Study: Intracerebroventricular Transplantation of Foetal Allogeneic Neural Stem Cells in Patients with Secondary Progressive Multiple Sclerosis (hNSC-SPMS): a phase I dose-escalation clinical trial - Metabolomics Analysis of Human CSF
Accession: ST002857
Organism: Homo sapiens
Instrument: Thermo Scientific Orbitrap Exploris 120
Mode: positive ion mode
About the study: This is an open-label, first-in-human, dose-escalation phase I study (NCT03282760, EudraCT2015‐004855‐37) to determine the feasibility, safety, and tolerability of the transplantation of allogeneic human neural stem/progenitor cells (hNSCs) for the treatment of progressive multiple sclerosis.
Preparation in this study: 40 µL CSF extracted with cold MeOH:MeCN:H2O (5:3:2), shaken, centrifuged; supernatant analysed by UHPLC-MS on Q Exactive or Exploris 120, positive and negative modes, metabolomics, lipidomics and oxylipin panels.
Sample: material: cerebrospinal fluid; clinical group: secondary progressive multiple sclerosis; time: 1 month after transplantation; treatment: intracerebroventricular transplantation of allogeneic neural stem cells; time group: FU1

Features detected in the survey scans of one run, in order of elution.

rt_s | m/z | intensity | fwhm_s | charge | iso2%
227 | 420.885 | 4.7e5 | 1 | - | -
227 | 541.121 | 4.4e5 | 2 | 1 | -
227 | 556.860 | 4.2e5 | 1 | - | -
227 | 744.854 | 3.6e5 | 1 | - | -
227 | 535.171 | 3.0e5 | 8 | - | -
227 | 676.864 | 3.0e5 | 2 | - | -
227 | 218.920 | 2.6e5 | 1 | - | -
227 | 322.078 | 2.3e5 | 5 | - | -
227 | 432.918 | 2.3e5 | 2 | - | -
227 | 135.003 | 2.0e5 | 2 | - | -
227 | 889.232 | 1.6e5 | 4 | - | -
227 | 948.815 | 1.5e5 | 1 | - | -
227 | 422.882 | 1.4e5 | 1 | - | -
227 | 300.061 | 1.2e5 | 5 | - | -
227 | 543.100 | 5.5e5 | 2 | 1 | 28
227 | 121.966 | 4.6e5 | 1 | - | -
227 | 536.165 | 4.3e5 | 3 | - | -
227 | 88.112 | 3.7e5 | 3 | - | -
227 | 537.166 | 2.8e5 | 2 | - | -
227 | 880.826 | 2.8e5 | 1 | - | -
227 | 118.123 | 2.1e5 | 1 | - | -
227 | 359.029 | 1.6e5 | 5 | - | -
227 | 353.266 | 1.5e5 | 2 | - | -
227 | 480.158 | 1.1e5 | 3 | - | -
228 | 945.201 | 6.3e5 | 1 | 1 | 70
228 | 103.956 | 5.8e5 | 1 | - | -
228 | 629.195 | 3.6e5 | 13 | - | -
228 | 130.159 | 3.5e5 | 2 | - | -
228 | 213.142 | 3.4e5 | 3 | - | -
228 | 538.146 | 2.9e5 | 2 | 1 | -
228 | 165.113 | 2.7e5 | 1 | - | -
228 | 84.081 | 2.5e5 | 1 | - | -
228 | 116.144 | 2.4e5 | 2 | - | -
228 | 153.139 | 1.9e5 | 1 | - | -
228 | 158.096 | 1.7e5 | 5 | - | -
228 | 150.128 | 1.5e5 | 2 | - | -
228 | 590.268 | 1.1e5 | 2 | - | -
228 | 813.686 | 1.1e5 | 1 | - | -
228 | 114.066 | 1.1e5 | 1 | - | -
228 | 297.243 | 1.0e5 | 2 | - | -
